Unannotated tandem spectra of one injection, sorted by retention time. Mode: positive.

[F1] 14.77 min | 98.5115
strong (>30%): 87.004 96.009
medium (5-30%): 77.998 90.948 95.010
weak (<5%): 76.998 86.005 86.895 86.930 87.083 88.004 88.027 88.078 90.003 97.010

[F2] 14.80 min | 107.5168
strong (>30%): 86.006 95.012
medium (5-30%): 77.001 87.002 95.030 98.013 99.949 101.009 104.016

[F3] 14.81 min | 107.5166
strong (>30%): 86.006 87.005 95.011
medium (5-30%): 77.000 78.997 79.017 85.943 87.023 88.952 89.938 90.950 96.008 97.010 104.013

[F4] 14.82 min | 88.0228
strong (>30%): 78.001 86.007
medium (5-30%): 85.864

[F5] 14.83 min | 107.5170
strong (>30%): 86.006 95.012
medium (5-30%): 87.005 95.058 95.084 96.011 97.009 97.953 98.995 103.030 104.016

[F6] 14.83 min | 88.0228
strong (>30%): 78.000 86.007

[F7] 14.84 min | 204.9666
strong (>30%): 84.959 96.953 114.972 128.951 146.959 147.033 152.971 158.016 178.944 181.941 185.062 192.036 192.927 204.965
medium (5-30%): 119.953 124.957 136.981 163.001 164.078 172.026 173.031 184.971

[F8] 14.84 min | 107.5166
strong (>30%): 86.007 95.012
medium (5-30%): 76.975 81.978 87.004 89.938 96.010 97.027 98.017 99.013 104.018 104.039

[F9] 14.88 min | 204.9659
strong (>30%): 114.970 128.950 172.030 176.014 178.026 178.058 187.056 192.035
medium (5-30%): 124.963 137.990 141.983 143.010 159.961 160.016 161.975 164.941 169.019 178.986 190.041 193.010 200.056 202.953

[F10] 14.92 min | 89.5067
strong (>30%): 87.004
weak (<5%): 78.000 79.016 86.007 88.003

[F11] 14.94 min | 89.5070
strong (>30%): 87.004
medium (5-30%): 77.999 86.005
weak (<5%): 79.019 87.067 88.006

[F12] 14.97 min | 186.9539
strong (>30%): 118.943 163.938 181.952
medium (5-30%): 84.961 90.950 100.933 113.964 114.971 117.979 118.964 119.950 128.948 129.950 135.944 136.952 141.958 145.928 146.961 154.967 159.966 179.956 184.971

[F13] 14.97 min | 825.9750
strong (>30%): 825.969
medium (5-30%): 155.983 201.923 265.898 287.013 331.945 335.913 339.885 411.964 449.919 465.982 581.917 582.874 700.415 706.137 736.617 737.764 743.414 753.605 756.530 759.937 762.665

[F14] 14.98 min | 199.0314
strong (>30%): 90.947 114.970 128.949 135.944 146.963 153.955 158.962 174.983 176.014 176.969
medium (5-30%): 89.941 115.900 117.939 125.003 134.990 139.957 144.968 148.966 156.965 165.007 177.982 194.989

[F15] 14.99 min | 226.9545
strong (>30%): 163.939 181.952 186.955 204.966
medium (5-30%): 90.946 114.972 115.057 118.941 128.061 128.072 145.926 146.957 158.075 159.042 174.986 175.042 184.969 188.958 199.041 213.053 222.019 226.955

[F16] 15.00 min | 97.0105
strong (>30%): 87.004
medium (5-30%): 78.000 81.937 90.947 97.007
weak (<5%): 79.944 88.000 90.930 92.945

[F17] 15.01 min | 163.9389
strong (>30%): 84.960
medium (5-30%): 90.948 91.053 102.972 107.082 113.960 114.966 117.006 117.951 117.978 119.950 120.982 125.988 131.973 142.956 143.998 145.917 145.939

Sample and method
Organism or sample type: Citrus sinensis
Mass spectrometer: maXis 4G
Preparation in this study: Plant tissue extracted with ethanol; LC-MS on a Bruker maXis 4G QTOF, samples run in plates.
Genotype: rootstock: Swingle
Material: Leaf
Hlb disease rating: 1.5
Health: Survivor
Strain: Hamlin
Dataset: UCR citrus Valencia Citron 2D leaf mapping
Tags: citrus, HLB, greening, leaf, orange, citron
